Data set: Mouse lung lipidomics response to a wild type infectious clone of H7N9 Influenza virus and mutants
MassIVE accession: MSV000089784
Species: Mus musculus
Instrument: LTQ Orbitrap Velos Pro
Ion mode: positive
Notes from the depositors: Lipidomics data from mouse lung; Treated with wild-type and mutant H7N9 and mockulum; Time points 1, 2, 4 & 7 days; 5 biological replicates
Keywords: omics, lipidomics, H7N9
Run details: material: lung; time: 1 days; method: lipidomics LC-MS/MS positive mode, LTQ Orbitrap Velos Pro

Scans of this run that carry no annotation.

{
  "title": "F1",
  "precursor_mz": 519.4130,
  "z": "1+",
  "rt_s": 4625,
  "x": [420.267, 445.277, 459.370, 461.431, 474.417, 483.472, 500.514, 501.463, 502.443, 503.173],
  "rel": [100, 78, 226, 189, 116, 89, 89, 999, 167, 69]
}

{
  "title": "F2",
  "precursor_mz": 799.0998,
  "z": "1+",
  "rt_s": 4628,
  "x": [184.032, 428.090, 429.051, 739.714, 740.716, 755.625, 763.701, 780.742, 781.729, 782.756],
  "rel": [155, 128, 163, 361, 240, 222, 127, 501, 999, 184]
}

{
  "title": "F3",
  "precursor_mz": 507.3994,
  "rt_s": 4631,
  "x": [447.360, 448.480, 449.341, 450.134, 461.465, 462.402, 471.433, 488.567, 489.450, 490.443],
  "rel": [136, 84, 106, 102, 146, 999, 90, 50, 687, 120]
}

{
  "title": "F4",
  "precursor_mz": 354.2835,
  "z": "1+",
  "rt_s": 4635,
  "x": [103.098, 175.091, 337.255],
  "rel": [999, 737, 299]
}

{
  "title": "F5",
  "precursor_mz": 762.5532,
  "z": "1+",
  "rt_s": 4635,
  "x": [100.112, 184.072, 439.201, 495.264, 551.326, 607.388],
  "rel": [999, 789, 41, 245, 138, 41]
}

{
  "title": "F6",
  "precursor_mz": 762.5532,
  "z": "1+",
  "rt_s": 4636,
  "x": [184.032, 607.432, 663.504, 744.682],
  "rel": [132, 99, 999, 74]
}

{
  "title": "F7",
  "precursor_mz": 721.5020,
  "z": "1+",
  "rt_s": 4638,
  "x": [100.111, 111.997, 184.072, 185.076, 191.835, 296.036, 305.835, 335.171, 446.132, 458.666],
  "rel": [162, 62, 999, 102, 51, 50, 55, 52, 53, 54]
}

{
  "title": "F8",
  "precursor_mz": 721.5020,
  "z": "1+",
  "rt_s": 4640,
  "x": [184.051, 421.368, 589.431, 591.433, 661.461, 662.406, 663.512, 685.421, 703.512, 704.649],
  "rel": [174, 70, 70, 87, 531, 86, 148, 115, 999, 180]
}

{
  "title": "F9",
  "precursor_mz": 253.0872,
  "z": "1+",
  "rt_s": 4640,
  "x": [100.112, 108.926, 116.967, 126.937, 132.962, 150.973, 168.983, 195.035, 211.030],
  "rel": [73, 704, 103, 143, 200, 56, 999, 93, 175]
}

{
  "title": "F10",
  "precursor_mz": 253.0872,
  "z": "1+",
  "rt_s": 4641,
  "x": [59.091, 168.975, 193.045, 195.036, 207.220, 211.026, 217.111, 225.269, 235.118, 235.932],
  "rel": [151, 75, 167, 263, 58, 999, 113, 48, 612, 45]
}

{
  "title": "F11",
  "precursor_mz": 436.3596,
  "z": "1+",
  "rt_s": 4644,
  "x": [100.063, 376.245, 391.307, 401.255, 417.423, 418.341, 419.358],
  "rel": [680, 54, 999, 45, 41, 255, 103]
}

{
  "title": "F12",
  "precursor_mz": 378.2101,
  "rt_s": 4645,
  "x": [97.100, 99.085, 141.163, 318.294, 320.077, 333.350, 343.241, 359.411, 360.298, 361.205],
  "rel": [136, 178, 103, 103, 107, 95, 145, 209, 999, 588]
}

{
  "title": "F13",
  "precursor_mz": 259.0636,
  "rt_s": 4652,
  "x": [175.156, 199.163, 201.137, 213.135, 217.149, 223.222, 231.197, 240.147, 241.184, 242.183],
  "rel": [138, 141, 176, 103, 426, 139, 187, 95, 999, 479]
}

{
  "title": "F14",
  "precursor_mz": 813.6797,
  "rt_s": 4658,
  "x": [184.027, 184.807, 628.606, 753.816, 754.909, 794.945, 795.877, 796.768],
  "rel": [999, 56, 190, 61, 49, 53, 401, 53]
}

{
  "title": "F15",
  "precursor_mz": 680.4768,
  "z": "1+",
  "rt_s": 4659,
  "x": [563.482, 606.406, 617.755, 620.603, 624.421, 626.959, 644.866, 645.832, 662.487, 663.430],
  "rel": [60, 50, 49, 60, 331, 63, 46, 69, 999, 264]
}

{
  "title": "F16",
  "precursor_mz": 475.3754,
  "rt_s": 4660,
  "x": [141.055, 289.100, 303.138, 307.219, 317.198, 363.186, 415.219, 417.293, 419.209, 457.442],
  "rel": [117, 195, 151, 158, 118, 128, 114, 100, 999, 601]
}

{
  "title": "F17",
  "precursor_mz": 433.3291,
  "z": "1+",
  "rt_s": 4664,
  "x": [85.110, 127.067, 141.074, 148.969, 275.080, 289.079, 293.130, 307.180, 320.862, 322.887],
  "rel": [310, 505, 666, 214, 999, 891, 268, 247, 365, 301]
}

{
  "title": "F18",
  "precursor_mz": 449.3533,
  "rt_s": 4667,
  "x": [141.074, 142.095, 289.231, 290.204, 291.184, 307.246, 308.229, 309.207, 389.281, 431.477],
  "rel": [981, 675, 426, 975, 999, 116, 407, 410, 192, 924]
}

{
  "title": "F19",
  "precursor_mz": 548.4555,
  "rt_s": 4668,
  "x": [305.207, 306.207, 448.515, 449.512, 475.473, 490.465, 513.476, 530.401, 531.464, 539.882],
  "rel": [131, 155, 182, 480, 134, 210, 110, 999, 408, 108]
}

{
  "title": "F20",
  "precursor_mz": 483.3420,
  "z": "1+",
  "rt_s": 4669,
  "x": [227.174, 259.155, 329.276, 343.215, 353.411, 423.331, 425.444, 438.386, 465.363, 466.440],
  "rel": [124, 123, 174, 139, 118, 280, 211, 115, 999, 434]
}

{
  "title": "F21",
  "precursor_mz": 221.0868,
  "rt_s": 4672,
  "x": [104.968, 116.968, 118.983, 132.999, 161.030, 179.040, 221.087],
  "rel": [35, 21, 331, 22, 297, 87, 999]
}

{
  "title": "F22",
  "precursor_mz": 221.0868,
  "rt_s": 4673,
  "x": [123.155, 149.138, 161.096, 163.166, 165.093, 175.119, 179.092, 193.126, 203.101, 204.026],
  "rel": [96, 68, 321, 156, 98, 162, 139, 122, 999, 116]
}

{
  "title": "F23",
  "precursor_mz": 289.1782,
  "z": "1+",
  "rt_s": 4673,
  "x": [106.086, 107.089, 116.909, 144.940, 172.971, 174.914, 227.200, 228.203, 229.033, 271.206],
  "rel": [476, 136, 151, 145, 999, 750, 64, 165, 261, 60]
}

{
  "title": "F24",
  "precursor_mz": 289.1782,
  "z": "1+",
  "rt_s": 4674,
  "x": [106.059, 107.087, 227.217, 229.063, 230.045, 233.179, 247.206, 253.176, 271.211, 272.209],
  "rel": [810, 254, 148, 728, 213, 125, 101, 141, 999, 360]
}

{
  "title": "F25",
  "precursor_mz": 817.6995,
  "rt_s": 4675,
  "x": [183.986, 185.142, 186.058, 632.689, 757.718, 759.680, 781.820, 799.042, 799.800, 800.753],
  "rel": [999, 145, 75, 61, 102, 69, 75, 123, 469, 86]
}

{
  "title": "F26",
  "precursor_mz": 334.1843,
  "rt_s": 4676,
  "x": [97.064, 99.044, 115.075, 122.095, 123.080, 138.091, 274.178, 288.227, 316.190, 316.228],
  "rel": [513, 356, 367, 368, 494, 349, 510, 372, 999, 672]
}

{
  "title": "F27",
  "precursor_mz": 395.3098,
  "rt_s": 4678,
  "x": [109.086, 137.103, 151.143, 293.311, 335.237, 337.265, 349.387, 359.316, 377.332, 378.321],
  "rel": [82, 77, 128, 84, 211, 93, 81, 200, 999, 94]
}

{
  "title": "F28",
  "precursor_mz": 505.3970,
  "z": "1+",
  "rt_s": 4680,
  "x": [281.270, 429.361, 445.383, 447.137, 451.527, 459.402, 463.468, 487.434, 488.406, 496.996],
  "rel": [115, 91, 180, 278, 137, 221, 160, 999, 284, 217]
}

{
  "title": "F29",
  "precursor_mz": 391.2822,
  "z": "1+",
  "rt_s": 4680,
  "x": [113.092, 148.977, 166.961, 261.027, 279.106, 373.319],
  "rel": [285, 916, 244, 236, 999, 113]
}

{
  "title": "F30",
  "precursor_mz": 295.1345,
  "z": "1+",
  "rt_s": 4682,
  "x": [123.115, 149.047, 221.204, 235.060, 237.051, 249.166, 259.278, 267.202, 277.183, 278.142],
  "rel": [71, 91, 63, 127, 999, 105, 101, 69, 865, 60]
}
